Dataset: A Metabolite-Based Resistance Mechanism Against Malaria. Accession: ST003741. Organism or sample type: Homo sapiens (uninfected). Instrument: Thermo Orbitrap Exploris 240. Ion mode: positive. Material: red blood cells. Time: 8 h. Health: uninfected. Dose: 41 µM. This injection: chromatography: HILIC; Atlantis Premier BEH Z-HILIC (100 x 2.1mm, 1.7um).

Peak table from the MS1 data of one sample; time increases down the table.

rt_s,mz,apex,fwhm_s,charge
964,688.5474,2.5e5,6,-
964,885.7981,2.4e5,26,-
964,885.3496,2.2e5,13,-
964,896.8785,2.1e5,11,-
964,850.6135,2.1e5,8,-
964,836.9424,2.1e5,7,2
964,846.4395,1.9e5,7,-
964,897.7631,1.4e5,9,-
965,890.1165,3.5e5,11,-
965,889.0583,3.5e5,13,-
965,843.2180,3.3e5,8,-
965,837.2212,2.9e5,10,-
965,688.4561,2.8e5,12,-
965,890.2342,2.6e5,31,-
965,888.8221,2.1e5,53,-
965,794.4716,2.0e5,8,-
965,800.5253,1.8e5,7,-
965,846.4964,1.6e5,19,-
965,848.2173,1.5e5,8,-
966,802.4190,4.2e5,13,-
966,840.7770,3.9e5,26,-
966,759.9470,2.0e5,7,-
967,759.3007,6.1e5,7,-
967,721.0964,4.7e5,8,-
967,844.2731,4.4e5,38,-
967,799.9441,4.0e5,22,-
967,757.7020,3.8e5,7,-
967,801.2599,2.6e5,8,-
967,889.4702,2.5e5,8,-
967,757.9516,2.4e5,13,2
967,798.9459,2.4e5,18,-
967,837.2757,2.4e5,13,-
967,88.5562,2.1e5,68,-
967,378.0570,2.1e5,5,-
967,755.2495,2.1e5,6,-
967,839.9420,2.0e5,23,-
967,886.5235,1.9e5,12,-
967,305.3026,1.2e5,17,-
968,798.1052,4.5e5,6,-
968,844.1077,4.2e5,7,-
968,802.3653,4.0e5,6,-
968,882.4082,3.5e5,9,-
968,887.8794,3.5e5,17,-
968,759.7516,3.1e5,14,-
968,723.1922,2.9e5,28,-
968,892.2929,2.7e5,8,-
968,857.7685,2.3e5,29,-
968,836.6079,2.0e5,6,-
968,805.8979,1.7e5,6,-
968,848.7791,1.5e5,5,-
969,840.8877,4.5e5,11,-
969,894.3473,4.0e5,6,-
969,842.6649,3.9e5,12,-
969,723.2396,3.7e5,17,-
969,779.6089,3.5e5,28,-
969,723.4308,3.0e5,11,-
969,846.6086,2.8e5,19,3
969,800.5768,2.3e5,7,-
969,794.5235,1.8e5,8,-
969,757.9009,1.8e5,9,-
970,840.6668,4.4e5,6,-
970,893.8777,4.1e5,6,-
970,800.0495,3.8e5,42,-
970,846.6620,3.6e5,19,-
970,893.7604,3.6e5,22,-
970,799.9963,3.6e5,19,-
970,892.7617,3.2e5,7,-
970,805.7932,3.1e5,32,-
970,858.3932,3.0e5,8,-
970,887.2324,2.9e5,49,-
970,888.6432,1.8e5,13,-
971,891.5269,4.4e5,8,-
971,894.1719,3.9e5,9,-
971,894.2297,3.5e5,14,-
971,839.4985,3.1e5,25,-
971,837.1660,2.8e5,7,-
971,887.5257,2.7e5,24,-
971,850.5581,2.6e5,18,-
971,723.0484,2.5e5,12,-
971,760.1485,2.5e5,6,-
971,848.0541,2.1e5,8,-
971,88.5796,2.0e5,59,-
971,795.6302,1.8e5,7,-
971,798.8424,1.7e5,9,-
971,60.0442,1.4e5,20,-
972,797.5803,4.3e5,10,-
972,858.3373,3.5e5,9,-
972,839.2218,3.1e5,25,-
972,757.7518,3.1e5,18,1
972,892.4102,3.0e5,16,-
972,760.1980,2.8e5,20,-
972,794.4178,2.6e5,18,-
972,779.3350,2.4e5,16,-
972,88.5738,2.4e5,73,-
972,805.4226,2.3e5,20,-
972,844.8309,2.2e5,28,-
972,795.4730,2.1e5,15,-
972,760.2987,1.9e5,9,-
972,688.5471,1.4e5,7,-
972,794.7359,3.8e5,11,-
972,721.4780,3.4e5,19,-
972,837.3301,2.7e5,10,-
972,688.5925,2.5e5,12,-
972,893.7034,1.7e5,6,-
972,759.0988,1.5e5,7,-
972,892.6445,1.4e5,9,-
972,428.0360,1.4e5,29,-
973,892.0577,5.9e5,7,-
973,759.6014,5.0e5,7,2
973,805.7401,4.5e5,16,-
973,842.2219,4.0e5,12,-
973,793.1560,3.3e5,18,-
973,887.7024,3.0e5,8,1
973,891.4690,2.9e5,12,-
973,896.5244,2.9e5,16,-
973,800.2075,2.9e5,6,-
973,800.3656,2.4e5,14,-
974,802.1546,3.8e5,10,-
974,844.6627,3.8e5,17,-
974,723.2874,3.4e5,35,-
974,888.0566,3.0e5,11,1
974,813.1088,2.8e5,6,-
974,844.8864,2.1e5,7,-
975,798.9989,4.2e5,6,-
975,887.2901,3.5e5,7,-
975,838.3302,3.4e5,10,-
975,723.1446,3.3e5,11,-
975,896.4085,2.8e5,14,-
975,836.9973,2.7e5,5,-
975,847.2211,1.9e5,7,-
975,850.6129,1.6e5,4,-
975,199.1801,1.3e5,5,-
976,838.9421,5.9e5,7,2
976,894.4077,2.9e5,9,-
976,794.1561,2.7e5,18,-
976,896.2887,2.5e5,5,-
976,758.0491,2.3e5,9,-
976,850.0542,2.0e5,14,-
976,802.5767,1.9e5,8,-
976,836.1068,1.7e5,15,-
977,721.5262,3.3e5,8,-
977,798.8918,2.9e5,18,-
977,688.4108,2.6e5,12,-
977,845.7726,1.7e5,6,-
977,845.7172,1.5e5,8,-
977,836.4962,1.4e5,7,-
978,839.6640,4.1e5,4,2
978,795.9989,3.8e5,9,-
978,798.6840,3.3e5,7,-
978,843.0539,2.6e5,8,3
978,758.6999,2.6e5,9,-
978,840.1098,2.6e5,14,-
978,813.3204,2.5e5,7,-
978,836.3271,2.3e5,6,-
978,845.6603,1.2e5,6,-
979,839.8878,2.9e5,19,-
979,837.8861,2.3e5,24,-
979,887.0551,1.8e5,8,-
979,186.9806,1.8e5,49,-
979,802.1028,1.6e5,7,-
980,721.3352,5.8e5,17,-
980,843.3306,3.8e5,16,-
980,756.4496,3.6e5,18,-
980,888.4097,3.0e5,13,-
980,759.1508,2.7e5,24,-
980,896.8792,2.6e5,6,-
980,758.1003,2.6e5,9,-
980,794.2610,2.0e5,6,-
980,98.9613,1.5e5,15,-
980,60.0442,1.2e5,9,-
981,839.0527,5.0e5,10,-
981,797.7902,3.5e5,9,-
981,758.2497,3.4e5,5,-
981,795.9457,2.6e5,22,-
981,847.1629,2.4e5,14,-
981,886.3504,2.3e5,17,-
981,837.0531,1.9e5,8,-
982,723.3833,3.6e5,11,-
982,887.5861,2.3e5,4,-
983,813.1614,3.2e5,6,-
983,795.0514,2.3e5,31,-
983,759.9471,2.2e5,9,-
983,804.4699,1.8e5,9,-
983,793.1026,1.6e5,7,-
983,72.0806,1.3e5,24,-
984,759.5517,5.9e5,18,-
984,887.9975,4.7e5,10,-
984,721.4303,4.6e5,7,-
984,800.1026,4.3e5,28,-
984,837.9420,4.2e5,13,-
984,794.9989,3.6e5,9,-
984,813.2145,3.1e5,18,-
984,802.3131,2.9e5,22,-
984,796.5263,2.6e5,50,-
984,798.7359,2.5e5,10,-
984,802.4703,2.4e5,4,-
984,759.0994,2.2e5,12,-
984,756.3504,2.0e5,18,-
984,794.3664,1.8e5,34,-
984,838.9427,5.3e5,12,-
984,844.1626,4.9e5,12,-
984,891.5864,3.7e5,32,-
984,795.4207,3.4e5,7,-
984,756.5492,3.3e5,15,-
984,891.3528,3.2e5,55,-
984,844.2174,3.1e5,28,-
984,756.5007,2.9e5,19,-
984,891.4692,2.5e5,27,-
984,892.7032,2.2e5,18,-
984,756.6006,2.1e5,8,-
984,756.9502,2.1e5,7,-
984,895.3476,2.1e5,10,-
984,837.5538,1.8e5,10,-
984,888.6453,1.8e5,10,-
984,758.5506,1.7e5,7,-
985,721.1922,6.4e5,18,-
985,796.3154,6.3e5,17,-
985,802.1545,3.4e5,5,-
985,888.3505,3.3e5,18,-
985,802.1019,2.9e5,5,-
985,885.6325,2.9e5,16,-
985,892.8196,2.9e5,14,-
985,838.3855,2.5e5,19,-
985,885.7412,2.5e5,15,-
985,888.8209,2.5e5,6,-
985,894.4665,2.1e5,18,-
985,762.1982,1.7e5,6,-
985,804.5762,1.6e5,6,-
985,894.3479,1.6e5,9,-
985,804.2062,1.3e5,10,-
986,796.7374,5.8e5,20,-
986,793.9976,4.0e5,5,-
986,838.2197,3.6e5,27,3
986,756.2988,3.2e5,6,-
986,799.7350,2.7e5,9,-
986,887.9392,2.7e5,13,-
986,843.2193,2.6e5,16,-
986,688.4567,2.0e5,10,-
987,796.4212,5.4e5,13,-
987,889.5260,3.1e5,7,-
987,839.4985,3.1e5,19,-
987,842.9990,3.0e5,8,-
987,799.8382,2.9e5,9,-
987,837.4981,2.7e5,6,-
987,839.3325,2.6e5,6,3
987,889.4683,2.4e5,11,-
987,896.7596,1.9e5,17,-
988,754.5477,2.3e5,8,-
988,849.5546,2.1e5,7,-
988,802.0490,1.9e5,13,-
989,794.7362,3.9e5,10,-
989,890.0569,3.7e5,12,-
989,896.6431,3.6e5,5,-
989,891.5261,2.9e5,29,-
989,888.5268,2.7e5,34,-
989,846.6081,2.5e5,21,-
989,896.4077,2.0e5,11,-
989,98.9744,1.3e5,14,-
990,721.3828,6.1e5,28,-
990,799.8917,4.4e5,21,-
990,796.6317,2.8e5,12,-
990,796.6832,2.4e5,10,-
990,88.5679,2.3e5,78,-
990,837.3286,1.9e5,17,-
990,760.2983,1.8e5,5,-
991,896.5840,3.4e5,6,-
991,896.2898,2.3e5,6,-
991,760.0975,2.0e5,10,-
991,795.3664,2.0e5,20,-
991,756.6988,1.8e5,6,-
991,847.7701,1.1e5,5,-
992,843.1107,2.9e5,17,-
992,839.8312,2.7e5,17,-
992,858.2263,2.6e5,11,-
992,847.1082,2.3e5,14,-
992,754.9995,2.3e5,13,-
992,837.2180,1.9e5,7,-
992,795.6854,1.6e5,16,-
992,888.7028,1.3e5,6,-
993,758.5509,2.8e5,5,-
993,897.8178,2.5e5,8,-
993,887.8792,2.5e5,8,1
993,795.5778,2.4e5,13,-
994,723.1926,4.2e5,12,-
994,885.5213,2.8e5,38,-
994,848.3286,2.7e5,13,-
994,889.4084,1.9e5,10,-
994,846.6645,1.8e5,6,-
995,849.0513,2.5e5,10,-
995,886.4658,2.4e5,16,-
995,889.1155,2.2e5,19,-
995,848.2171,2.1e5,9,-
995,848.4940,1.9e5,7,-
995,758.1003,1.8e5,5,-
995,845.4943,1.5e5,9,-
996,891.4106,2.9e5,24,-
996,839.5553,2.7e5,9,-
996,887.5845,2.4e5,6,-
996,839.9984,2.2e5,24,-
996,887.1131,1.9e5,10,-
996,723.1451,1.9e5,6,-
996,836.9992,1.4e5,5,-
996,800.3131,5.3e5,8,-
996,888.4083,2.4e5,10,-
996,793.3646,2.0e5,14,-
996,794.5239,1.8e5,8,-
996,795.1034,1.8e5,6,-
996,802.6282,1.6e5,7,-
996,845.2754,1.5e5,9,-
997,839.7769,3.5e5,18,3
997,893.9375,3.4e5,5,-
997,888.9391,3.2e5,28,-
997,756.9505,2.6e5,6,-
997,845.9976,2.3e5,14,-
997,836.2163,1.8e5,8,-
998,798.5260,5.8e5,11,-
998,805.5825,4.0e5,9,-
998,722.4290,2.7e5,14,-
998,837.3858,2.4e5,12,2
998,849.2157,2.0e5,10,-
998,839.9446,1.9e5,14,-
999,799.1048,6.1e5,8,-
999,723.3350,4.3e5,16,-
999,892.4680,3.8e5,24,-
999,838.3312,3.4e5,13,1
999,892.5873,2.7e5,18,-
999,758.6504,2.6e5,5,-
999,845.3298,2.5e5,7,-
999,758.7498,2.5e5,18,-
999,845.8849,2.3e5,6,-
999,723.3823,2.3e5,6,-
999,895.8183,2.1e5,6,-
999,803.3123,1.9e5,12,-
999,882.5202,1.6e5,18,-
999,763.5480,1.5e5,6,-
1000,845.0530,4.8e5,8,-
1000,760.5992,3.8e5,13,-
1000,889.5285,2.9e5,18,-
1000,846.1632,2.7e5,30,-
1000,838.4980,2.7e5,11,-
1000,885.7443,2.2e5,6,-
1000,803.6305,1.7e5,7,-
1001,892.3504,6.5e5,12,-
1001,844.9969,6.1e5,10,-
1001,758.3999,6.1e5,18,-
1001,838.6085,4.5e5,6,-
1001,839.2790,3.0e5,9,-
1001,801.8386,2.4e5,8,-
1002,844.8864,6.4e5,12,-
1002,894.7018,6.0e5,5,-
1002,891.7624,5.8e5,17,-
1002,889.9981,5.2e5,5,-
1002,838.1629,4.6e5,19,-
1002,800.5776,4.6e5,16,-
1002,795.9450,4.1e5,6,-
1002,894.7601,3.8e5,12,-
1002,847.6618,3.4e5,8,-
1002,894.8184,3.3e5,11,-
1002,847.4391,2.4e5,17,-
1002,847.2719,2.1e5,19,-
1002,723.4301,2.0e5,6,-
1002,896.1712,1.9e5,6,-
1002,795.2086,1.8e5,6,-
1002,188.1277,1.7e5,40,-
1003,893.4682,6.5e5,18,-
1003,893.3509,6.1e5,23,1
1003,798.6835,4.9e5,10,-
1003,800.5238,4.7e5,16,-
1003,757.6516,4.5e5,30,-
1003,800.4725,4.5e5,10,-
1003,894.5825,4.3e5,13,-
1003,896.1133,3.9e5,13,-
1003,800.4194,3.6e5,20,-
1003,839.2184,3.5e5,6,-
1003,887.2903,3.4e5,9,-
1003,797.6316,3.0e5,32,-
1003,843.2189,2.7e5,17,-
1003,837.2762,2.7e5,6,-
1003,192.0615,2.6e5,7,-
1003,801.7340,2.6e5,14,-
1003,806.6259,2.4e5,12,-
1003,894.6445,2.3e5,17,-
1003,760.4498,2.2e5,6,-
1003,94.0448,2.2e5,6,-
1003,846.2179,2.0e5,18,3
1004,155.0299,6.2e5,10,-
1004,798.6312,5.4e5,12,-
1004,223.9886,5.3e5,9,-
1004,128.0190,5.3e5,10,-
1004,796.0519,5.1e5,13,-
1004,241.9993,4.3e5,8,-
1004,797.5796,4.3e5,48,-
1004,758.2500,4.1e5,14,-
1004,837.2211,4.0e5,9,-
1004,760.4995,3.9e5,12,-
1004,800.7869,3.9e5,6,-
1004,894.4072,3.4e5,15,-
1004,760.8991,3.3e5,8,-
1004,891.3524,3.3e5,20,-
1004,893.7025,3.2e5,11,-
